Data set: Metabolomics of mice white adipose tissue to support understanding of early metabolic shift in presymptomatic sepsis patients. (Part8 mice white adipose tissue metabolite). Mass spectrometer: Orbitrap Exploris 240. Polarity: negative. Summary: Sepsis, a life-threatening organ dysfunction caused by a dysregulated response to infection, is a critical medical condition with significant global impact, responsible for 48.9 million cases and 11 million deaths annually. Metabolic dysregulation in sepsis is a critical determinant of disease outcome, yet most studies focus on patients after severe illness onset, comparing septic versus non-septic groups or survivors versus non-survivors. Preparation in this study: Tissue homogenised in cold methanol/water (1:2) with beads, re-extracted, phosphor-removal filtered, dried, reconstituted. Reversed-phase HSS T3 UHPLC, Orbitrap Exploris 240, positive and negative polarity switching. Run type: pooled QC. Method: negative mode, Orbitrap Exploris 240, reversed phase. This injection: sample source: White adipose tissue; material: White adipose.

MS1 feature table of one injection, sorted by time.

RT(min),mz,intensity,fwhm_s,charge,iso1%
14.20,304.915,5.4e4,8,-,-
14.20,224.909,4.0e4,20,-,-
14.21,624.755,4.7e4,36,-,-
14.21,259.872,3.9e4,6,-,-
14.21,238.858,3.5e4,22,-,-
14.21,314.848,3.4e4,11,-,-
14.21,220.945,3.3e4,12,-,-
14.21,541.824,3.2e4,14,-,-
14.22,327.831,4.5e4,22,-,-
14.22,679.705,3.8e4,7,-,-
14.22,535.807,3.7e4,21,-,-
14.24,104.929,4.4e4,62,-,-
14.24,305.870,3.5e4,5,-,-
14.25,284.878,4.6e4,8,-,-
14.25,118.993,4.2e4,53,-,-
14.25,340.203,3.3e4,12,-,-
14.26,199.851,4.9e4,16,-,-
14.26,222.841,4.2e4,11,-,-
14.26,171.947,4.1e4,37,-,-
14.26,322.889,4.0e4,7,-,-
14.26,690.751,3.5e4,6,-,-
14.26,143.914,3.3e4,9,-,-
14.27,133.904,4.2e4,11,-,-
14.27,154.974,4.1e4,54,-,-
14.27,612.747,3.7e4,4,-,-
14.27,598.855,3.3e4,22,-,-
14.29,214.880,4.0e4,45,-,-
14.29,274.960,3.9e4,12,-,-
14.29,519.778,3.8e4,91,-,-
14.29,678.796,3.7e4,7,-,-
14.29,244.884,3.6e4,26,-,-
14.29,325.907,3.6e4,11,-,-
14.29,157.863,3.3e4,24,-,-
14.30,216.870,5.0e4,41,-,-
14.30,544.819,4.8e4,11,-,-
14.31,462.877,5.6e4,10,-,-
14.31,294.880,3.6e4,18,-,-
14.32,164.836,4.9e4,41,-,-
14.32,256.868,3.5e4,20,-,-
14.33,308.864,3.4e4,5,-,-
14.34,503.155,4.7e4,15,-,-
14.34,464.803,4.0e4,24,-,-
14.34,594.838,3.6e4,4,-,-
14.34,538.802,3.6e4,28,-,-
14.35,146.884,4.1e4,36,-,-
14.35,118.993,4.0e4,30,-,-
14.35,507.876,3.6e4,14,-,-
14.36,617.768,3.8e4,6,-,-
14.37,362.941,4.1e4,22,-,-
14.37,156.895,4.1e4,24,-,-
14.37,141.936,3.7e4,32,-,-
14.37,147.939,3.4e4,33,-,-
14.38,456.132,9.3e4,14,-,-
14.38,463.890,4.7e4,22,-,-
14.38,455.138,4.3e4,11,-,-
14.38,172.830,4.1e4,26,-,-
14.38,318.798,3.8e4,12,-,-
14.38,306.924,3.8e4,4,-,-
14.38,290.890,3.7e4,19,-,-
14.38,418.846,3.3e4,7,-,-
14.39,466.160,7.8e4,14,-,-
14.39,473.191,7.0e4,12,-,-
14.39,446.103,5.6e4,14,-,-
14.39,131.944,4.6e4,41,-,-
14.39,136.872,4.4e4,47,-,-
14.39,305.870,3.5e4,7,-,-
14.39,407.879,3.4e4,19,-,-
14.39,472.197,3.2e4,5,-,-
14.41,487.170,6.7e4,14,-,-
14.41,633.166,5.9e4,12,-,-
14.41,519.779,3.5e4,11,-,-
14.41,397.138,3.5e4,6,-,-
14.41,579.811,3.3e4,5,-,-
14.42,454.135,1.6e5,16,-,-
14.42,450.184,1.5e5,12,1,23
14.42,440.156,7.4e4,12,-,-
14.42,712.459,5.5e4,9,-,-
14.42,442.152,5.3e4,11,-,-
14.42,328.890,5.0e4,24,-,-
14.42,168.836,4.3e4,13,-,-
14.42,114.949,3.7e4,26,-,-
14.42,136.892,3.6e4,14,-,-
14.42,587.126,3.4e4,5,-,-
14.42,154.974,3.4e4,5,-,-
14.42,248.922,3.3e4,29,-,-
14.43,383.190,1.4e5,11,1,27
14.43,402.164,1.2e5,12,1,37
14.43,444.106,8.9e4,11,-,-
14.43,259.872,4.6e4,36,-,-
14.43,319.890,4.5e4,26,-,-
14.43,288.936,4.5e4,44,-,-
14.43,410.198,4.3e4,11,-,-
14.43,398.887,3.9e4,17,-,-
14.43,500.156,3.9e4,7,-,-
14.43,228.897,3.2e4,5,-,-
14.44,470.198,9.5e4,10,1,42
14.44,123.911,4.6e4,10,-,-
14.44,477.141,3.5e4,6,-,-
14.45,445.239,6.0e4,14,-,-
14.45,575.125,5.8e4,14,-,-
14.45,419.240,3.5e4,8,-,-
14.46,212.921,5.9e4,34,-,-
14.47,460.213,1.5e5,12,1,27
14.47,565.097,5.2e4,11,-,-
14.47,340.203,4.0e4,15,-,-
14.47,538.187,3.5e4,11,-,-
14.47,582.881,3.5e4,9,-,-
14.48,176.949,4.1e4,10,-,-
14.48,187.098,3.4e4,6,-,-
14.48,231.871,3.3e4,5,-,-
14.49,218.952,3.5e4,10,-,-
14.49,673.742,3.2e4,9,-,-
14.50,175.962,6.0e4,6,-,-
14.50,224.909,3.9e4,5,-,-
14.50,186.934,3.5e4,13,-,-
14.50,452.923,3.3e4,11,-,-
14.52,159.887,5.0e4,40,-,-
14.52,136.906,4.0e4,83,-,-
14.52,236.879,3.9e4,7,-,-
14.52,276.896,3.9e4,36,-,-
14.53,384.874,3.8e4,9,-,-
14.53,325.907,3.8e4,16,-,-
14.53,262.858,3.7e4,13,-,-
14.54,178.904,3.6e4,34,-,-
14.54,588.819,3.4e4,9,-,-
14.55,672.780,3.9e4,18,-,-
14.55,204.018,3.8e4,7,-,-
14.55,246.908,3.5e4,27,-,-
14.55,248.922,3.3e4,5,-,-
14.56,305.870,4.2e4,22,-,-
14.56,594.838,3.5e4,9,-,-
14.56,181.907,3.3e4,3,-,-
14.57,365.884,4.6e4,22,-,-
14.59,312.837,5.8e4,15,-,-
14.59,393.894,4.5e4,86,-,-
14.59,397.138,3.9e4,5,-,-
14.59,131.944,3.7e4,7,-,-
14.59,195.855,3.5e4,7,-,-
14.59,222.841,3.5e4,6,-,-
14.59,507.876,3.3e4,3,-,-
14.60,212.911,1.1e5,32,-,-
14.61,488.778,3.3e4,11,-,-
14.63,468.817,4.3e4,11,-,-
14.63,527.808,3.9e4,15,-,-
14.63,324.908,3.2e4,16,-,-
14.63,318.891,3.2e4,15,-,-
14.64,212.921,5.6e4,9,-,-
14.64,318.798,3.8e4,6,-,-
14.65,496.790,3.9e4,32,-,-
14.65,343.893,3.2e4,14,-,-
14.65,251.915,3.2e4,15,-,-
14.67,594.838,4.4e4,7,-,-
14.67,173.876,3.3e4,3,-,-
14.68,219.951,1.2e5,10,-,-
14.68,404.954,3.8e4,37,-,-
14.70,284.878,4.1e4,21,-,-
14.70,172.830,3.9e4,5,-,-
14.70,579.812,3.7e4,4,-,-
14.70,426.103,3.4e4,16,-,-
14.70,385.163,3.4e4,11,-,-
14.70,500.784,3.3e4,6,-,-
14.71,325.906,3.7e4,7,-,-
14.71,186.934,3.7e4,6,-,-
14.71,553.877,3.5e4,26,-,-
14.71,208.977,3.2e4,15,-,-
14.72,224.909,3.8e4,18,-,-
14.75,384.874,4.8e4,18,-,-
14.75,414.851,3.2e4,7,-,-
14.76,451.808,3.3e4,8,-,-
14.76,238.858,3.2e4,15,-,-
14.77,142.929,5.5e4,9,-,-
14.77,235.827,4.6e4,11,-,-
14.77,515.823,4.4e4,21,-,-
14.78,146.884,4.0e4,11,-,-
14.78,669.749,3.6e4,24,-,-
14.79,462.877,5.9e4,14,-,-
14.79,372.901,4.8e4,34,-,-
14.79,219.845,4.4e4,25,-,-
14.79,413.195,3.3e4,7,-,-
14.80,261.881,3.4e4,18,-,-
14.81,209.919,4.2e4,5,-,-
14.81,748.724,3.8e4,17,-,-
14.81,678.797,3.4e4,14,-,-
14.82,403.849,3.9e4,20,-,-
14.82,690.750,3.3e4,9,-,-
14.82,221.843,3.3e4,12,-,-
14.83,219.951,1.0e5,11,-,-
14.84,518.831,3.8e4,9,-,-
14.84,532.810,3.6e4,5,-,-
14.84,276.896,3.4e4,19,-,-
14.86,530.792,3.3e4,7,-,-
14.87,541.823,3.3e4,12,-,-
14.88,450.842,3.2e4,7,-,-
14.89,793.691,3.6e4,10,-,-
14.89,206.855,3.4e4,18,-,-
14.91,128.871,4.2e4,16,-,-
14.91,582.881,3.2e4,18,-,-
14.93,598.854,4.4e4,18,-,-
14.93,328.891,3.4e4,7,-,-
14.94,136.892,6.2e4,3,-,-
14.94,143.914,4.1e4,7,-,-
14.94,397.138,3.2e4,4,-,-
